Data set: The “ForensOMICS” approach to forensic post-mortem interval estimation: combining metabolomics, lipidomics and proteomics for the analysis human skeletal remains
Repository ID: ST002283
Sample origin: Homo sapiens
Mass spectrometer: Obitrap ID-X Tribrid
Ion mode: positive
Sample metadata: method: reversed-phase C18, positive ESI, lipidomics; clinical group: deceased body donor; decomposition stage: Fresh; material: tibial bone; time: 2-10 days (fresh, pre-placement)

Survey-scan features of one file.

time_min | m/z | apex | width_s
6.44 | 876.6591 | 6.4e5 | 19
6.44 | 723.5532 | 6.4e5 | 5
6.44 | 1074.8341 | 5.7e5 | 4
6.44 | 1001.7484 | 5.4e5 | 8
6.45 | 621.7720 | 5.6e5 | 5
6.47 | 735.6147 | 6.3e5 | 9
6.49 | 782.5714 | 3.5e6 | 6
6.49 | 657.5082 | 7.1e5 | 11
6.50 | 803.6020 | 1.2e6 | 9
6.52 | 763.6102 | 1.9e6 | 9
6.52 | 834.6839 | 1.4e6 | 10
6.52 | 832.6685 | 1.3e6 | 20
6.52 | 466.4121 | 9.9e5 | 6
6.52 | 770.6514 | 6.5e5 | 10
6.53 | 549.4176 | 2.0e6 | 78
6.53 | 768.6368 | 1.3e6 | 28
6.53 | 824.6985 | 9.6e5 | 7
6.53 | 594.4469 | 8.0e5 | 9
6.53 | 761.6313 | 6.8e5 | 7
6.56 | 796.6685 | 1.9e6 | 18
6.56 | 833.6718 | 6.6e5 | 22
6.56 | 789.6254 | 1.9e6 | 8
6.56 | 1005.7812 | 1.7e6 | 19
6.56 | 829.6180 | 1.2e6 | 9
6.56 | 835.6877 | 6.2e5 | 13
6.57 | 781.6400 | 9.6e5 | 11
6.57 | 563.0705 | 8.2e5 | 12
6.58 | 1194.8208 | 3.5e6 | 4
6.58 | 956.7766 | 3.4e6 | 19
6.58 | 972.7719 | 2.9e6 | 24
6.58 | 794.6526 | 1.7e6 | 29
6.58 | 822.6849 | 1.3e6 | 11
6.58 | 866.6728 | 9.6e5 | 12
6.58 | 609.5107 | 8.4e5 | 7
6.58 | 1014.7860 | 7.1e5 | 8
6.58 | 876.6946 | 6.9e5 | 14
6.58 | 874.6798 | 6.2e5 | 8
6.58 | 1026.8187 | 5.2e5 | 22
6.60 | 998.7872 | 2.9e6 | 30
6.60 | 900.7119 | 7.4e5 | 19
6.60 | 940.6969 | 6.7e5 | 23
6.60 | 828.6542 | 5.7e5 | 10
6.64 | 958.7864 | 6.0e5 | 12
6.66 | 778.6216 | 1.2e6 | 27
6.66 | 1050.8547 | 8.1e5 | 26
6.66 | 985.8110 | 6.4e5 | 18
6.67 | 636.5297 | 7.0e5 | 7
6.67 | 780.5534 | 5.8e5 | 6
6.68 | 1028.7798 | 7.7e5 | 14
6.68 | 787.6083 | 7.3e5 | 12
6.71 | 1023.8304 | 8.6e5 | 23
6.71 | 867.6749 | 5.4e5 | 18
6.72 | 983.7967 | 3.0e6 | 22
6.72 | 999.7920 | 1.8e6 | 22
6.73 | 933.7230 | 1.6e6 | 29
6.73 | 1010.8221 | 1.1e6 | 12
6.73 | 505.3918 | 9.8e5 | 23
6.73 | 592.4215 | 7.8e5 | 17
6.75 | 1048.8406 | 5.3e5 | 27
6.76 | 784.5872 | 2.9e6 | 13
6.76 | 717.5930 | 1.6e6 | 6
6.76 | 795.6555 | 9.3e5 | 29
6.76 | 969.8161 | 7.1e5 | 14
6.78 | 510.4898 | 3.6e6 | 5
6.78 | 492.4796 | 3.0e6 | 5
6.79 | 1022.8271 | 9.1e5 | 26
6.79 | 971.7591 | 2.9e6 | 28
6.79 | 959.7355 | 1.7e6 | 30
6.79 | 941.7858 | 1.3e6 | 15
6.79 | 1020.8123 | 8.5e5 | 20
6.79 | 559.4405 | 5.8e5 | 4
6.82 | 700.5735 | 1.4e6 | 6
6.82 | 727.5751 | 1.0e6 | 5
6.83 | 878.7102 | 1.4e6 | 9
6.83 | 640.5894 | 6.3e5 | 6
6.83 | 624.4577 | 6.0e5 | 26
6.84 | 888.6943 | 1.7e6 | 15
6.84 | 586.4404 | 1.2e6 | 4
6.84 | 631.4977 | 8.8e5 | 5
6.84 | 902.1292 | 7.9e5 | 13
6.84 | 652.4513 | 6.5e5 | 5
6.84 | 1023.7871 | 5.5e5 | 8
6.84 | 658.4769 | 5.3e5 | 32
6.86 | 994.8272 | 1.3e6 | 15
6.87 | 932.7205 | 2.5e6 | 30
6.87 | 1168.8534 | 1.2e6 | 9
6.87 | 749.0402 | 5.8e5 | 6
6.88 | 518.4950 | 3.0e6 | 5
6.88 | 720.5560 | 1.7e6 | 5
6.88 | 557.9166 | 7.9e5 | 23
6.88 | 510.4383 | 5.5e5 | 26
6.89 | 698.5587 | 1.0e6 | 9
6.94 | 536.1671 | 3.0e6 | 6
6.96 | 810.6829 | 3.6e6 | 8
6.96 | 782.6523 | 3.4e6 | 8
6.96 | 986.7660 | 2.5e6 | 20
6.96 | 854.7040 | 1.1e6 | 19
6.96 | 862.7161 | 6.8e5 | 3
6.96 | 740.6189 | 6.3e5 | 9
6.96 | 976.8161 | 5.2e5 | 13
6.97 | 958.7359 | 2.7e6 | 34
6.97 | 746.5668 | 2.7e6 | 16
6.97 | 601.4414 | 2.0e6 | 91
6.97 | 834.6841 | 1.5e6 | 26
6.97 | 766.5775 | 1.3e6 | 3
6.97 | 924.1426 | 7.3e5 | 23
6.97 | 378.3597 | 6.4e5 | 37
7.01 | 1000.2906 | 9.0e5 | 3
7.01 | 635.5265 | 8.0e5 | 8
7.01 | 846.6838 | 5.8e5 | 22
7.01 | 998.2909 | 5.7e5 | 4
7.01 | 684.6152 | 5.6e5 | 7
7.01 | 692.5606 | 5.5e5 | 4
7.02 | 813.6246 | 5.4e5 | 17
7.03 | 836.6992 | 2.7e6 | 12
7.03 | 923.6398 | 6.2e5 | 4
7.07 | 809.6714 | 2.2e6 | 14
7.07 | 708.5136 | 6.9e5 | 13
7.09 | 731.6083 | 6.9e5 | 9
7.11 | 469.3946 | 6.2e5 | 12
7.12 | 1006.7927 | 3.0e6 | 32
7.12 | 941.7069 | 3.0e6 | 21
7.12 | 768.5942 | 2.9e6 | 5
7.12 | 782.6151 | 2.5e6 | 8
7.12 | 1008.8075 | 2.4e6 | 46
7.12 | 780.6369 | 2.1e6 | 19
7.12 | 880.6878 | 1.9e6 | 10
7.12 | 985.7349 | 1.8e6 | 9
7.12 | 983.7177 | 1.5e6 | 10
7.12 | 785.6341 | 1.5e6 | 9
7.12 | 957.7022 | 1.4e6 | 12
7.12 | 914.6791 | 1.3e6 | 8
7.12 | 756.5997 | 1.2e6 | 8
7.12 | 837.6644 | 1.1e6 | 17
7.12 | 1001.7302 | 9.3e5 | 7
7.12 | 1030.7943 | 9.1e5 | 19
7.12 | 1032.8071 | 8.3e5 | 16
7.12 | 806.6154 | 8.2e5 | 9
7.12 | 752.6047 | 8.2e5 | 8
7.12 | 773.6269 | 6.9e5 | 12
7.12 | 999.7112 | 6.6e5 | 10
7.12 | 512.5053 | 6.3e5 | 2
7.12 | 845.6490 | 6.2e5 | 6
7.12 | 716.5550 | 6.2e5 | 15
7.12 | 801.5862 | 5.8e5 | 11
7.12 | 753.6374 | 5.5e5 | 6
7.12 | 656.5112 | 5.2e5 | 4
7.13 | 806.6524 | 2.6e6 | 11
7.13 | 718.5760 | 1.4e6 | 7
7.13 | 987.7558 | 1.4e6 | 8
7.13 | 708.5790 | 1.3e6 | 7
7.13 | 826.6406 | 1.3e6 | 10
7.13 | 993.7458 | 1.2e6 | 3
7.13 | 827.6440 | 1.1e6 | 7
7.13 | 856.6866 | 1.1e6 | 10
7.13 | 1024.8009 | 1.0e6 | 14
7.13 | 975.7159 | 7.6e5 | 7
7.13 | 611.4666 | 6.2e5 | 5
7.14 | 926.7266 | 2.2e6 | 8
7.14 | 869.7250 | 1.6e6 | 7
7.14 | 842.6713 | 1.3e6 | 8
7.14 | 854.6700 | 1.2e6 | 12
7.14 | 1020.7705 | 9.6e5 | 11
7.14 | 1000.7395 | 9.1e5 | 4
7.14 | 1003.7622 | 8.9e5 | 11
7.14 | 834.6468 | 7.9e5 | 6
7.14 | 831.5966 | 7.2e5 | 5
7.15 | 968.7361 | 3.5e6 | 10
7.15 | 994.7557 | 3.3e6 | 8
7.15 | 784.6307 | 2.7e6 | 7
7.15 | 838.6771 | 2.7e6 | 11
7.15 | 840.6926 | 2.6e6 | 7
7.15 | 950.7293 | 2.6e6 | 6
7.15 | 864.6933 | 2.5e6 | 22
7.15 | 836.6615 | 2.1e6 | 8
7.15 | 997.7751 | 2.1e6 | 9
7.15 | 906.7035 | 2.1e6 | 8
7.15 | 770.6149 | 2.0e6 | 11
7.15 | 369.3533 | 1.9e6 | 6
7.15 | 1007.7967 | 1.8e6 | 19
7.15 | 885.7198 | 1.7e6 | 9
7.15 | 724.5739 | 1.7e6 | 8
7.15 | 670.5271 | 1.6e6 | 7
7.15 | 813.6651 | 1.4e6 | 14
7.15 | 924.7111 | 1.2e6 | 10
7.15 | 942.7447 | 1.2e6 | 9
7.15 | 1009.8120 | 1.2e6 | 19
7.15 | 750.5894 | 1.1e6 | 9
7.15 | 832.6345 | 1.1e6 | 10
7.15 | 1018.7591 | 9.5e5 | 9
7.15 | 677.5344 | 8.8e5 | 5
7.15 | 1009.7405 | 7.7e5 | 16
7.15 | 698.5574 | 7.4e5 | 7
7.15 | 740.5678 | 7.3e5 | 6
7.15 | 841.6584 | 6.8e5 | 15
7.15 | 1046.7881 | 6.7e5 | 11
7.15 | 974.7282 | 6.5e5 | 5
7.15 | 780.5988 | 6.5e5 | 8
7.15 | 757.6023 | 6.4e5 | 8
7.15 | 675.4823 | 6.3e5 | 4
7.15 | 898.6899 | 6.1e5 | 20
7.15 | 902.7144 | 6.0e5 | 9
7.15 | 849.6643 | 6.0e5 | 7
7.15 | 846.6489 | 5.8e5 | 6
7.16 | 1012.8029 | 3.4e6 | 7
7.16 | 1038.8191 | 2.9e6 | 12
7.16 | 794.6129 | 1.9e6 | 8
7.16 | 672.5792 | 1.5e6 | 6
7.16 | 1022.7867 | 1.2e6 | 14
7.16 | 857.6024 | 1.1e6 | 35
7.16 | 821.6348 | 8.9e5 | 6
7.16 | 379.0155 | 8.6e5 | 6
7.16 | 857.6904 | 8.1e5 | 10
7.16 | 855.7125 | 5.5e5 | 8
7.17 | 734.5953 | 9.5e5 | 7
7.17 | 787.5708 | 7.4e5 | 6
7.17 | 772.5862 | 7.1e5 | 6
7.17 | 803.6016 | 6.1e5 | 11
7.17 | 714.5890 | 6.0e5 | 5
7.17 | 869.6503 | 5.7e5 | 7
7.17 | 1031.7969 | 5.3e5 | 21
7.18 | 742.5767 | 2.8e6 | 6
7.18 | 984.7449 | 1.0e6 | 11
7.18 | 835.6874 | 8.1e5 | 23
7.18 | 901.7153 | 6.8e5 | 16
7.18 | 831.6334 | 6.0e5 | 4
7.19 | 633.5081 | 2.1e6 | 6
7.19 | 808.6303 | 2.0e6 | 8
7.19 | 1039.8226 | 1.9e6 | 16
7.19 | 820.6315 | 1.1e6 | 8
7.19 | 915.6897 | 9.1e5 | 11
7.19 | 887.6606 | 8.2e5 | 8
7.19 | 871.6654 | 7.9e5 | 8
7.19 | 955.6793 | 7.1e5 | 3
7.19 | 838.6398 | 6.2e5 | 11
7.19 | 1015.8146 | 6.1e5 | 7
7.19 | 1184.8478 | 6.1e5 | 19
7.19 | 766.5832 | 6.1e5 | 7
7.20 | 939.6910 | 2.9e6 | 8
7.20 | 913.6754 | 2.7e6 | 8
7.20 | 810.6462 | 2.2e6 | 16
7.20 | 852.6558 | 1.6e6 | 13
7.20 | 1000.8022 | 1.3e6 | 21
7.20 | 1041.8369 | 1.1e6 | 12
7.20 | 897.6808 | 8.4e5 | 17
7.20 | 1017.7574 | 8.4e5 | 11
7.20 | 844.0869 | 6.9e5 | 8
7.20 | 810.6042 | 6.0e5 | 5
7.20 | 611.5260 | 6.7e5 | 7
7.20 | 769.6385 | 5.5e5 | 5
7.21 | 1043.7745 | 8.4e5 | 10
7.22 | 1066.8503 | 1.6e6 | 13
7.22 | 696.5427 | 1.3e6 | 7
7.22 | 814.6375 | 5.7e5 | 15
7.22 | 779.6533 | 5.2e5 | 6
7.27 | 524.5053 | 2.8e6 | 6
7.27 | 506.4948 | 2.5e6 | 5
7.28 | 527.9061 | 7.7e5 | 33
7.28 | 491.3757 | 6.5e5 | 11
7.28 | 510.4383 | 5.6e5 | 12
7.28 | 756.5373 | 5.3e5 | 7
7.29 | 786.6461 | 1.1e6 | 6
7.29 | 592.7557 | 6.2e5 | 11
7.29 | 632.5264 | 5.6e5 | 7
7.30 | 744.5916 | 3.7e6 | 6
7.30 | 719.6081 | 1.6e6 | 6
7.30 | 997.8146 | 1.0e6 | 26
7.30 | 814.6760 | 9.9e5 | 17
7.30 | 1067.8539 | 9.3e5 | 16
7.30 | 603.5362 | 5.8e5 | 7
7.30 | 637.5418 | 7.2e5 | 12
7.30 | 548.7294 | 6.0e5 | 15
7.30 | 619.5310 | 5.6e5 | 14
7.31 | 622.1067 | 5.3e5 | 23
7.33 | 770.6521 | 1.3e6 | 8
7.33 | 798.6825 | 8.4e5 | 12
7.33 | 878.6719 | 8.0e5 | 8
7.33 | 607.0969 | 5.7e5 | 4
7.33 | 536.5051 | 5.5e5 | 5
7.34 | 534.0541 | 5.3e5 | 10
7.36 | 1050.8554 | 1.6e6 | 22
7.36 | 722.5586 | 8.9e5 | 6
7.36 | 828.6864 | 6.8e5 | 12
7.36 | 790.5580 | 6.1e5 | 5
7.36 | 682.5639 | 5.8e5 | 13
7.36 | 710.5944 | 5.3e5 | 17
7.37 | 796.6682 | 1.7e6 | 14
7.37 | 522.5988 | 1.0e6 | 5
7.37 | 824.6980 | 8.3e5 | 10
7.38 | 756.5517 | 1.2e6 | 5
7.40 | 607.0966 | 6.6e5 | 13
7.40 | 769.6389 | 5.8e5 | 34
7.40 | 804.6383 | 5.6e5 | 17
7.41 | 538.5209 | 1.3e6 | 6
7.41 | 965.7088 | 1.6e6 | 18
7.41 | 577.7461 | 7.4e5 | 13
7.41 | 829.6178 | 6.1e5 | 14
7.43 | 782.5690 | 2.0e6 | 6
7.43 | 753.5907 | 1.7e6 | 5
7.44 | 616.4603 | 1.4e6 | 5
7.44 | 854.7069 | 1.3e6 | 16
7.44 | 768.6354 | 1.2e6 | 22
7.44 | 834.6155 | 1.2e6 | 4
7.44 | 594.4469 | 1.0e6 | 12
7.44 | 1007.8366 | 9.0e5 | 3
7.44 | 888.1129 | 6.7e5 | 4
7.44 | 592.4214 | 6.5e5 | 30
7.44 | 779.6231 | 6.3e5 | 11
7.44 | 749.0400 | 6.3e5 | 11
7.44 | 624.4575 | 6.2e5 | 26
7.44 | 614.4499 | 6.1e5 | 20
7.44 | 959.7359 | 6.1e5 | 5
7.44 | 528.4083 | 6.0e5 | 6
7.44 | 817.6462 | 5.7e5 | 7
7.44 | 658.4769 | 5.2e5 | 31
7.47 | 996.8110 | 1.8e6 | 27
7.47 | 852.6555 | 1.0e6 | 12
7.47 | 985.8121 | 1.0e6 | 17
7.47 | 812.6211 | 6.7e5 | 18
7.47 | 724.5738 | 5.6e5 | 11
7.50 | 754.5878 | 1.2e6 | 9
7.51 | 826.6402 | 1.1e6 | 11
7.51 | 879.6743 | 5.9e5 | 7
7.52 | 1022.8243 | 2.8e6 | 20
7.52 | 1051.8590 | 1.0e6 | 21
7.52 | 764.6042 | 1.0e6 | 10
7.52 | 1027.7781 | 5.5e5 | 22
7.53 | 563.0704 | 8.8e5 | 4
7.53 | 798.6094 | 7.6e5 | 8
7.54 | 783.6399 | 2.0e6 | 6
7.54 | 824.6257 | 7.9e5 | 7
7.54 | 505.8931 | 6.8e5 | 19
7.57 | 943.7314 | 3.1e6 | 24
7.57 | 700.5737 | 2.5e6 | 5
7.57 | 984.8063 | 1.9e6 | 39
7.57 | 851.6812 | 1.8e6 | 16
7.57 | 949.7154 | 1.5e6 | 25
7.57 | 849.7002 | 1.2e6 | 15
7.57 | 780.6002 | 1.1e6 | 14
7.57 | 928.7597 | 9.7e5 | 20
7.57 | 608.5270 | 8.1e5 | 5
7.57 | 714.5888 | 7.6e5 | 7
7.57 | 866.6717 | 7.6e5 | 23
7.57 | 708.5790 | 7.1e5 | 16
7.57 | 901.7281 | 7.1e5 | 19
7.57 | 931.7766 | 6.2e5 | 12
7.57 | 378.3597 | 5.8e5 | 31
7.57 | 866.1002 | 5.5e5 | 8
7.58 | 890.7093 | 3.6e6 | 35
7.58 | 971.7655 | 2.0e6 | 21
7.58 | 994.8260 | 1.8e6 | 24
7.58 | 712.5743 | 1.4e6 | 6
7.58 | 818.6523 | 1.4e6 | 9
7.58 | 792.6367 | 1.4e6 | 25
7.58 | 790.6224 | 1.2e6 | 7
7.58 | 875.7163 | 1.1e6 | 5
7.58 | 823.6862 | 7.3e5 | 24
7.58 | 876.6609 | 6.7e5 | 7
7.58 | 726.6261 | 6.7e5 | 4
7.58 | 563.4685 | 6.4e5 | 4
7.58 | 563.4047 | 5.3e5 | 28
7.59 | 794.6516 | 1.7e6 | 18
7.59 | 703.5427 | 1.0e6 | 27
7.59 | 1010.8234 | 9.6e5 | 17
7.59 | 756.5986 | 7.3e5 | 12
7.59 | 858.6041 | 7.1e5 | 3
7.59 | 838.6405 | 7.1e5 | 26
7.59 | 889.6940 | 7.0e5 | 16
7.59 | 920.6894 | 6.2e5 | 21
7.59 | 800.5636 | 6.0e5 | 6
7.59 | 510.4381 | 5.6e5 | 9
7.60 | 840.6563 | 9.3e5 | 14
7.62 | 809.6557 | 1.6e6 | 3
7.62 | 921.6830 | 8.4e5 | 21
7.64 | 884.7193 | 2.9e6 | 17
7.64 | 766.6207 | 1.4e6 | 25
7.64 | 820.6682 | 1.0e6 | 21
7.64 | 548.3949 | 7.9e5 | 16
7.64 | 422.3859 | 7.5e5 | 38
7.64 | 680.5474 | 5.8e5 | 4
7.64 | 547.4736 | 5.4e5 | 4
7.65 | 941.7847 | 2.3e6 | 29
7.65 | 888.6936 | 1.2e6 | 16
7.65 | 710.5948 | 7.3e5 | 13
7.65 | 380.3389 | 6.6e5 | 59
7.65 | 1048.8369 | 6.3e5 | 11
7.65 | 898.7625 | 5.8e5 | 18
7.65 | 1072.3100 | 5.2e5 | 3
7.66 | 993.8170 | 2.6e6 | 26
7.66 | 782.6149 | 1.5e6 | 14
7.66 | 582.5108 | 1.4e6 | 10
7.66 | 748.5847 | 1.2e6 | 5
7.66 | 940.7114 | 9.7e5 | 7
7.66 | 906.7423 | 6.8e5 | 15
7.66 | 795.6177 | 5.4e5 | 22
7.67 | 738.5898 | 1.5e6 | 7
7.67 | 1042.8481 | 1.4e6 | 15
7.67 | 1068.8662 | 7.8e5 | 20
7.67 | 466.4120 | 6.9e5 | 25
7.67 | 1073.3096 | 6.1e5 | 4
